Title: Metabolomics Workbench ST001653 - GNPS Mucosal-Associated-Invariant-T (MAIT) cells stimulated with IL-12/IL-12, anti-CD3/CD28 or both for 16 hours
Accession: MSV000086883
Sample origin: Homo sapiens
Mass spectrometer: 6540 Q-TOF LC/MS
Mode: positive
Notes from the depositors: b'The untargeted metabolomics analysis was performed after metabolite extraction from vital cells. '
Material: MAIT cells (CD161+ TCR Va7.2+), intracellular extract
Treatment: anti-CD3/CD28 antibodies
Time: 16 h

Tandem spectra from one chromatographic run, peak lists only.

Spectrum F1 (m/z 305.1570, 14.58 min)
m/z | height
----- | -----
77.9720 | 21
84.9590 | 184
84.9995 | 15
97.0242 | 126
97.0681 | 8
121.0634 | 73
123.1164 | 200
123.1433 | 27
137.0581 | 66
137.0692 | 36
157.0487 | 120
164.0417 | 85
164.0752 | 8
179.0218 | 38
193.0652 | 96
201.8631 | 158
212.1110 | 29
216.1071 | 85
216.1369 | 19
223.8391 | 22
233.0092 | 165
233.0535 | 16
238.1750 | 53
242.1224 | 117
243.0532 | 35
244.9451 | 82
245.1133 | 47
305.1558 | 1000

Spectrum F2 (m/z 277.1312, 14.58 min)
m/z | height
----- | -----
68.9977 | 111
80.9468 | 173
84.9586 | 238
84.9985 | 22
88.0720 | 81
91.0565 | 156
91.0827 | 21
111.0093 | 33
115.0371 | 631
120.0755 | 63
129.0152 | 66
139.0020 | 84
145.0488 | 247
153.0902 | 176
157.0112 | 146
157.0498 | 1000
157.1048 | 24
259.1300 | 75
261.1405 | 31

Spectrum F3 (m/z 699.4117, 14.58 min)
m/z | height
----- | -----
65.9627 | 15
246.9661 | 60
399.6887 | 14
416.1754 | 27
461.4750 | 20
494.0264 | 27
516.6942 | 29
519.1721 | 11
519.6963 | 22
547.6747 | 63
547.7252 | 9
575.1683 | 13
580.3080 | 16
587.9648 | 37
596.6418 | 36
610.8029 | 35
639.8085 | 11
653.6484 | 23
654.7141 | 115
654.7899 | 14
654.8293 | 9
664.7158 | 14
665.4036 | 29
678.1654 | 57
699.4105 | 1000

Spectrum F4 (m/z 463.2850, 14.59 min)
m/z | height
----- | -----
80.9466 | 66
113.0589 | 58
113.0825 | 8
159.9696 | 13
187.1035 | 12
243.9411 | 83
244.0027 | 8
260.2136 | 7
271.1640 | 21
273.1283 | 7
289.1382 | 51
318.8176 | 58
321.1662 | 12
333.0752 | 91
350.7632 | 12
361.1508 | 41
372.7716 | 18
399.6891 | 51
406.7288 | 26
407.1597 | 12
420.0648 | 13
463.2865 | 1000

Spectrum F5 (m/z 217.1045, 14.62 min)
m/z | height
----- | -----
85.0790 | 28
89.0774 | 751
93.0006 | 60
104.0504 | 288
105.0360 | 188
111.0412 | 407
111.0767 | 22
155.0681 | 538
155.1125 | 49
157.0070 | 91
159.0977 | 309
166.8223 | 65
173.1009 | 427
173.1598 | 22
177.0892 | 372
179.0264 | 239
190.9190 | 167
199.0867 | 134
199.1165 | 39
217.1044 | 1000

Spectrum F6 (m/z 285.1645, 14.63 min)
m/z | height
----- | -----
60.0543 | 587
62.9977 | 171
80.9485 | 1000
80.9961 | 30
83.9154 | 73
90.9756 | 525
91.9789 | 168
99.0282 | 272
103.0109 | 191
103.0251 | 49
110.9140 | 241
115.0733 | 253
123.8923 | 261
164.1027 | 426
164.1290 | 60
165.0886 | 216
166.0317 | 454
172.8572 | 141
175.9811 | 105
178.0721 | 91
178.2315 | 160
196.8475 | 264
212.7540 | 69
251.8256 | 367
267.1102 | 313
285.1620 | 368

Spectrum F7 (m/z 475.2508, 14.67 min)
m/z | height
----- | -----
67.0166 | 6
77.0015 | 11
80.9479 | 21
90.9746 | 12
106.9504 | 12
128.9518 | 6
170.0804 | 12
220.9313 | 6
250.7990 | 6
288.9243 | 12
306.1604 | 9
317.8765 | 6
325.0240 | 16
346.1772 | 15
346.2815 | 21
356.2507 | 12
362.8014 | 16
373.0443 | 12
402.7270 | 6
405.2402 | 26
407.9951 | 13
420.7709 | 10
431.2178 | 22
459.0652 | 15
475.2500 | 1000

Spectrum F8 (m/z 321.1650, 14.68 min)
m/z | height
----- | -----
85.9939 | 197
91.0109 | 1000
91.0559 | 50
109.0244 | 346
109.0648 | 42
113.0625 | 369
133.0220 | 441
133.0567 | 31
143.0343 | 134
177.0178 | 318
177.0535 | 48
179.0730 | 36
189.0414 | 292
221.1166 | 488
228.8887 | 137
230.0623 | 141
237.0593 | 171
244.8894 | 203
244.9522 | 21
265.2145 | 27
267.1158 | 120
291.1156 | 234
321.1639 | 656

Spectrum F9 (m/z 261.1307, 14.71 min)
m/z | height
----- | -----
79.0525 | 245
84.9588 | 370
86.0954 | 220
90.9692 | 218
105.0711 | 371
105.1110 | 28
106.9781 | 197
120.0891 | 443
120.1215 | 38
126.9689 | 250
127.0054 | 16
132.9918 | 54
163.9723 | 47
164.9273 | 161
174.9383 | 18
185.9159 | 112
197.0899 | 173
200.1891 | 180
200.2280 | 20
204.1799 | 22
205.0837 | 423
206.0862 | 271
207.1685 | 36
219.1354 | 253
219.1714 | 671
219.2384 | 20
235.1303 | 145
261.1277 | 1000

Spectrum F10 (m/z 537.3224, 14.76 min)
m/z | height
----- | -----
221.1564 | 19
254.8401 | 9
266.1050 | 50
266.1409 | 8
267.1509 | 20
288.9208 | 43
313.0887 | 69
330.7712 | 25
332.8385 | 46
333.3828 | 12
367.9458 | 61
367.9888 | 11
382.2254 | 17
384.7875 | 22
400.9184 | 22
410.9926 | 26
413.1399 | 12
424.1003 | 14
430.9639 | 22
432.7340 | 25
473.3036 | 104
473.3947 | 8
474.7290 | 10
495.1825 | 52
501.2010 | 6
506.2695 | 20
507.0412 | 25
537.3234 | 1000

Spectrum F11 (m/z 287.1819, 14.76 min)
m/z | height
----- | -----
82.9440 | 170
84.9588 | 123
98.9815 | 191
99.0115 | 11
132.9253 | 204
132.9710 | 12
135.0789 | 280
135.1114 | 18
156.0644 | 48
156.0824 | 12
162.9724 | 171
163.0235 | 8
177.0679 | 92
193.0272 | 38
198.0967 | 98
198.1428 | 9
201.1225 | 23
202.1331 | 34
232.0977 | 110
266.1564 | 22
269.0765 | 163
269.1544 | 8
285.3105 | 18
287.1813 | 1000

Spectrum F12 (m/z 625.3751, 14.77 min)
m/z | height
----- | -----
80.9472 | 43
89.0578 | 44
107.9676 | 80
191.2439 | 22
192.1091 | 27
356.9011 | 77
357.6870 | 19
364.8492 | 44
365.0735 | 50
391.1965 | 40
461.1772 | 47
513.7168 | 16
517.8067 | 38
530.7464 | 13
542.9485 | 60
565.2905 | 43
580.7460 | 24
581.5042 | 12
618.9921 | 13
622.6954 | 11
625.3734 | 1000
